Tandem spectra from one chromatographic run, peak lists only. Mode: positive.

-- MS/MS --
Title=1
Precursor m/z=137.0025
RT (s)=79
91.058 ... 7
97.993 ... 31
106.998 ... 52
107.999 ... 6
108.143 ... 6
109.004 ... 7
110.027 ... 6
115.035 ... 6
116.003 ... 100
117.091 ... 6
119.998 ... 16
122.969 ... 6
123.991 ... 7
125.010 ... 15

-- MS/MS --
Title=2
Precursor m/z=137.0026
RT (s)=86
88.003 ... 7
97.965 ... 7
97.994 ... 15
106.997 ... 51
108.996 ... 8
116.004 ... 100
116.993 ... 7
118.944 ... 7
118.994 ... 8
120.043 ... 7
123.104 ... 7
125.008 ... 15
125.051 ... 8
134.978 ... 11

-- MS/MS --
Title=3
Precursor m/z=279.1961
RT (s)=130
123.040 ... 46
123.075 ... 46
137.034 ... 54
162.970 ... 66
172.959 ... 58
181.158 ... 49
193.081 ... 47
195.907 ... 60
206.894 ... 48
224.088 ... 44
242.012 ... 51
242.920 ... 47
245.243 ... 51
277.172 ... 100

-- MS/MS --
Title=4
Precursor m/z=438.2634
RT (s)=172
189.054 ... 39
266.182 ... 52
267.176 ... 46
280.144 ... 38
306.150 ... 38
359.737 ... 43
363.184 ... 39
367.120 ... 44
375.104 ... 40
400.212 ... 41
406.227 ... 100
407.227 ... 54
436.240 ... 57
436.287 ... 51

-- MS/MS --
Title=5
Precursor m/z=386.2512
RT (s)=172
136.972 ... 16
138.091 ... 25
170.116 ... 34
185.162 ... 23
186.146 ... 22
188.051 ... 100
205.078 ... 63
206.086 ... 16
213.157 ... 19
265.076 ... 25
298.137 ... 17
368.188 ... 17
370.232 ... 54
370.728 ... 22

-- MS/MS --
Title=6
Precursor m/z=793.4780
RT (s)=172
99.105 ... 76
182.809 ... 60
228.110 ... 61
280.196 ... 100
311.185 ... 60
432.212 ... 62
434.181 ... 61
452.268 ... 67
561.422 ... 69
605.560 ... 64
723.510 ... 62
789.528 ... 64
790.567 ... 73
791.481 ... 67

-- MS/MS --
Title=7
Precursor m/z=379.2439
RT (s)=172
171.145 ... 12
188.051 ... 45
199.143 ... 7
205.075 ... 20
206.082 ... 8
214.155 ... 7
222.146 ... 26
223.150 ... 7
250.142 ... 100
251.145 ... 19
302.078 ... 9
363.223 ... 21
364.230 ... 11
377.154 ... 13

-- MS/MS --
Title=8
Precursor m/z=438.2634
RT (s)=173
105.072 ... 30
138.089 ... 21
195.039 ... 21
239.178 ... 20
266.180 ... 50
292.154 ... 23
360.103 ... 23
362.701 ... 33
370.719 ... 36
406.232 ... 100
407.241 ... 24
435.166 ... 32
435.678 ... 21
435.749 ... 24

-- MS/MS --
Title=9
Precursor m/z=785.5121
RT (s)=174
100.110 ... 52
138.092 ... 36
154.121 ... 34
170.116 ... 23
188.050 ... 100
205.078 ... 66
452.270 ... 38
453.272 ... 27
464.237 ... 32
496.261 ... 25
559.329 ... 37
560.331 ... 24
753.470 ... 95
754.473 ... 35

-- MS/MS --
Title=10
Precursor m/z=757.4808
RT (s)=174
154.124 ... 50
170.113 ... 63
177.085 ... 35
188.051 ... 100
190.048 ... 54
205.079 ... 96
222.148 ... 46
269.118 ... 45
483.250 ... 52
500.099 ... 35
560.220 ... 39
719.922 ... 36
725.449 ... 64
755.479 ... 49

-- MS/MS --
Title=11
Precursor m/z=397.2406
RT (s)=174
100.109 ... 55
138.091 ... 49
155.066 ... 98
188.050 ... 63
207.066 ... 57
282.166 ... 67
379.208 ... 73
381.194 ... 67
385.736 ... 71
394.258 ... 73
394.747 ... 100
395.164 ... 71
395.237 ... 90
395.713 ... 52

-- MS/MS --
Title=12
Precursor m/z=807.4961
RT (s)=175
120.078 ... 43
186.148 ... 27
209.120 ... 30
452.271 ... 82
453.275 ... 29
456.282 ... 34
466.182 ... 28
563.379 ... 29
699.481 ... 56
715.482 ... 26
731.508 ... 100
732.504 ... 40
750.403 ... 27
805.516 ... 97

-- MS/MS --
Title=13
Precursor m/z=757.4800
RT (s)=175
100.115 ... 18
140.103 ... 15
188.051 ... 100
189.059 ... 27
205.077 ... 51
213.159 ... 17
278.172 ... 15
342.161 ... 16
450.223 ... 18
452.265 ... 20
482.252 ... 20
725.448 ... 56
727.464 ... 26
755.504 ... 15

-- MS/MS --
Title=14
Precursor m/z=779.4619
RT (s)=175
188.049 ... 11
205.073 ... 6
207.086 ... 4
409.213 ... 5
452.270 ... 11
464.230 ... 5
496.264 ... 9
559.327 ... 6
722.375 ... 5
753.469 ... 15
775.490 ... 6
775.523 ... 12
776.519 ... 7
779.451 ... 100

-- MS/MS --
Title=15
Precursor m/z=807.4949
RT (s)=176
120.080 ... 18
170.120 ... 20
334.213 ... 29
424.246 ... 20
438.256 ... 25
452.272 ... 52
452.312 ... 25
453.268 ... 27
547.379 ... 20
579.273 ... 26
698.453 ... 23
734.394 ... 29
749.415 ... 25
805.540 ... 100

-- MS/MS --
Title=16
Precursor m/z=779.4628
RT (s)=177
100.110 ... 23
100.126 ... 14
154.121 ... 19
188.050 ... 100
205.075 ... 38
292.193 ... 15
294.137 ... 16
406.223 ... 14
452.272 ... 30
496.262 ... 26
559.331 ... 38
743.496 ... 15
753.472 ... 50
771.479 ... 21

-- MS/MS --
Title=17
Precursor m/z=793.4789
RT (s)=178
144.101 ... 18
292.191 ... 21
378.279 ... 20
452.269 ... 100
453.278 ... 27
533.372 ... 37
549.279 ... 29
555.937 ... 19
581.314 ... 25
671.402 ... 27
682.978 ... 20
789.494 ... 37
790.519 ... 23
791.514 ... 26

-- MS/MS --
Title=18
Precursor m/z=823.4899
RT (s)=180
452.267 ... 43
480.191 ... 100
550.266 ... 29
593.276 ... 36
676.350 ... 21
732.413 ... 20
733.415 ... 17
748.406 ... 96
749.408 ... 28
762.426 ... 30
763.426 ... 42
764.434 ... 33
795.417 ... 26
796.415 ... 20

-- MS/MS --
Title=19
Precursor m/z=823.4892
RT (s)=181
325.094 ... 22
452.274 ... 17
480.192 ... 86
550.273 ... 19
593.274 ... 36
732.411 ... 25
748.405 ... 100
749.410 ... 42
750.412 ... 18
762.428 ... 38
763.429 ... 31
764.429 ... 30
765.436 ... 15
795.424 ... 27

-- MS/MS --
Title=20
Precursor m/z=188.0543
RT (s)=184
95.030 ... 12
103.055 ... 12
117.074 ... 13
127.091 ... 100
128.094 ... 19
144.908 ... 8
145.103 ... 52
146.105 ... 16
157.028 ... 8
163.113 ... 50
164.117 ... 15
166.068 ... 8
166.116 ... 8
181.123 ... 19

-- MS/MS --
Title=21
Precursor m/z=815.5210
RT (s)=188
100.113 ... 37
114.123 ... 29
154.121 ... 38
188.051 ... 83
197.135 ... 29
205.079 ... 100
206.079 ... 29
243.172 ... 30
458.205 ... 35
499.944 ... 28
559.318 ... 34
708.412 ... 40
736.393 ... 34
796.344 ... 28

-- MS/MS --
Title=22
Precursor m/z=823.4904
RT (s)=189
480.192 ... 41
481.194 ... 11
593.275 ... 12
732.412 ... 11
748.407 ... 54
749.411 ... 19
750.409 ... 8
762.424 ... 24
763.432 ... 65
764.437 ... 33
765.436 ... 12
795.421 ... 42
796.424 ... 19
823.478 ... 100

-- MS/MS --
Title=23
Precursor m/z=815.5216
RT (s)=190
115.130 ... 35
144.101 ... 40
188.049 ... 56
205.077 ... 100
206.083 ... 35
303.118 ... 39
375.205 ... 30
452.266 ... 47
458.212 ... 41
464.238 ... 29
480.197 ... 33
496.270 ... 49
763.421 ... 38
801.492 ... 28

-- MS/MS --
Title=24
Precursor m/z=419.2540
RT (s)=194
100.112 ... 14
114.122 ... 18
154.129 ... 13
173.024 ... 14
188.049 ... 25
239.095 ... 17
261.160 ... 15
344.088 ... 15
382.687 ... 100
390.200 ... 49
390.703 ... 46
391.204 ... 35
406.197 ... 18
417.246 ... 26

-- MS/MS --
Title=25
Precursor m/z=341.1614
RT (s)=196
101.059 ... 8
125.057 ... 8
133.102 ... 7
156.047 ... 9
159.110 ... 7
165.072 ... 8
213.069 ... 7
220.087 ... 8
237.104 ... 12
238.111 ... 10
240.231 ... 100
241.233 ... 25
262.073 ... 8
279.142 ... 11

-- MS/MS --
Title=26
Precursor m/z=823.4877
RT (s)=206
480.190 ... 17
481.193 ... 15
483.288 ... 10
593.276 ... 10
732.408 ... 12
748.406 ... 23
762.420 ... 16
763.430 ... 27
764.439 ... 19
765.433 ... 10
795.417 ... 25
796.424 ... 15
797.411 ... 10
821.459 ... 100

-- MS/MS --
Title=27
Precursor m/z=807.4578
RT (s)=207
205.083 ... 52
229.091 ... 53
406.063 ... 37
455.260 ... 44
467.217 ... 47
475.709 ... 37
549.283 ... 53
574.810 ... 36
581.303 ... 41
606.234 ... 42
789.428 ... 43
803.407 ... 36
803.491 ... 100
804.499 ... 59

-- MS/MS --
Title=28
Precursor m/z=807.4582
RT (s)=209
223.154 ... 46
393.260 ... 48
458.209 ... 50
469.224 ... 49
480.357 ... 72
482.287 ... 58
547.344 ... 64
549.283 ... 47
581.309 ... 81
789.434 ... 87
790.424 ... 48
803.486 ... 100
804.380 ... 55
804.437 ... 79

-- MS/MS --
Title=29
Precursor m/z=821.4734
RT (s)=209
297.186 ... 28
428.994 ... 30
479.176 ... 30
480.189 ... 66
581.311 ... 44
593.277 ... 36
732.407 ... 44
748.407 ... 100
749.408 ... 38
750.413 ... 31
762.414 ... 56
763.421 ... 44
764.428 ... 32
795.413 ... 29

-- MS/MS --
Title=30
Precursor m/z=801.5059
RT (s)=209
154.122 ... 32
170.117 ... 29
186.144 ... 44
188.052 ... 100
189.054 ... 32
205.076 ... 86
232.166 ... 26
374.188 ... 33
464.236 ... 56
497.259 ... 34
559.330 ... 77
767.446 ... 29
767.495 ... 31
799.481 ... 82

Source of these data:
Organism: Cyanobacteria
Mass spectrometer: maXis
Preparation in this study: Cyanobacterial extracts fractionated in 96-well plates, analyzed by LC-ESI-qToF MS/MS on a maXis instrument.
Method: LC-ESI-qToF MS/MS, maXis
Title: Cyanobacteria
